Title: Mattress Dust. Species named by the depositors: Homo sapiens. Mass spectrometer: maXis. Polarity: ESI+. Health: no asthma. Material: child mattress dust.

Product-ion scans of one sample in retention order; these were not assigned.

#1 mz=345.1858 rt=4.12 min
10-30%: m/z 303.137
>30%: m/z 345.186

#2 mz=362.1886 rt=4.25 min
10-30%: m/z 133.084	207.056	227.059	245.065
>30%: m/z 362.188

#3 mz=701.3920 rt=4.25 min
<10%: m/z 698.368
>30%: m/z 701.391

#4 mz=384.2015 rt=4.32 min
10-30%: m/z 133.084	277.097
>30%: m/z 384.201

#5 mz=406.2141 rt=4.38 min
<10%: m/z 303.138
10-30%: m/z 403.703
>30%: m/z 406.212

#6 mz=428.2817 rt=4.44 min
>30%: m/z 133.084	144.077	177.108	425.721	426.206	426.720

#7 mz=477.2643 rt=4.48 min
<10%: m/z 435.214	436.226
>30%: m/z 477.265

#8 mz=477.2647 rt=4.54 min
<10%: m/z 161.045	435.222
>30%: m/z 477.265

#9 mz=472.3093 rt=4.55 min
>30%: m/z 133.085	177.110	469.253	469.755	470.238	470.732

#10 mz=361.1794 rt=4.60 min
<10%: m/z 107.088	111.081	135.114	153.129	199.134	238.220	251.197	256.224
10-30%: m/z 244.161
>30%: m/z 243.156

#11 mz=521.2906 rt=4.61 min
<10%: m/z 480.253
10-30%: m/z 479.246
>30%: m/z 521.290

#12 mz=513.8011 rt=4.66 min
>30%: m/z 133.087	144.076	177.109	491.256

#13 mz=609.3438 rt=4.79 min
<10%: m/z 567.294	568.297
>30%: m/z 609.342

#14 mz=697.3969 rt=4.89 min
<10%: m/z 655.338
>30%: m/z 697.397

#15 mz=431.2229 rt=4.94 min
10-30%: m/z 389.178
>30%: m/z 431.223

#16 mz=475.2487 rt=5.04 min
<10%: m/z 433.201
>30%: m/z 475.249

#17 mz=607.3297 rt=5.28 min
<10%: m/z 133.084	565.277
>30%: m/z 607.327

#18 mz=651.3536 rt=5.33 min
<10%: m/z 166.091	609.298
>30%: m/z 651.355

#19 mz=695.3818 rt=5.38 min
<10%: m/z 695.489
>30%: m/z 695.382

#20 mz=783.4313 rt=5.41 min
>30%: m/z 783.436

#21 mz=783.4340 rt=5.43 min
>30%: m/z 783.434

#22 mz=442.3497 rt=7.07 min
<10%: m/z 99.044	113.963	121.103	169.157	185.149	251.232	261.218	307.258	325.263	415.199
10-30%: m/z 141.127
>30%: m/z 323.256	324.258	442.349

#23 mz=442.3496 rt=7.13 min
<10%: m/z 99.046	113.961	197.150	251.235
10-30%: m/z 153.126	324.257	325.268	442.349
>30%: m/z 323.253

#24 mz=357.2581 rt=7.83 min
<10%: m/z 124.989	282.278	355.370
>30%: m/z 296.292	297.293	357.258

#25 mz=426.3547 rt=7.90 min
<10%: m/z 95.086	109.103	135.115	137.135	309.266
10-30%: m/z 308.262	426.356
>30%: m/z 307.260

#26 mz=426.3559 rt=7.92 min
<10%: m/z 95.085	105.070	119.083	121.099	123.117	124.118	137.130	149.131
10-30%: m/z 109.102	308.264	426.353
>30%: m/z 307.259

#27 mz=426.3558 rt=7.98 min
<10%: m/z 95.085	109.101	135.115	401.161	426.353
10-30%: m/z 308.263
>30%: m/z 307.260	322.307	323.311

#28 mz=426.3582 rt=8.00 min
<10%: m/z 123.118	135.115	163.148	187.146	324.312
10-30%: m/z 109.103	308.265	426.356
>30%: m/z 307.261	322.308	323.308

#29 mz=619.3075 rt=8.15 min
<10%: m/z 499.359	500.361	539.355
>30%: m/z 619.309

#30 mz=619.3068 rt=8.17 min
<10%: m/z 499.359	500.363	539.352	617.369
>30%: m/z 619.307
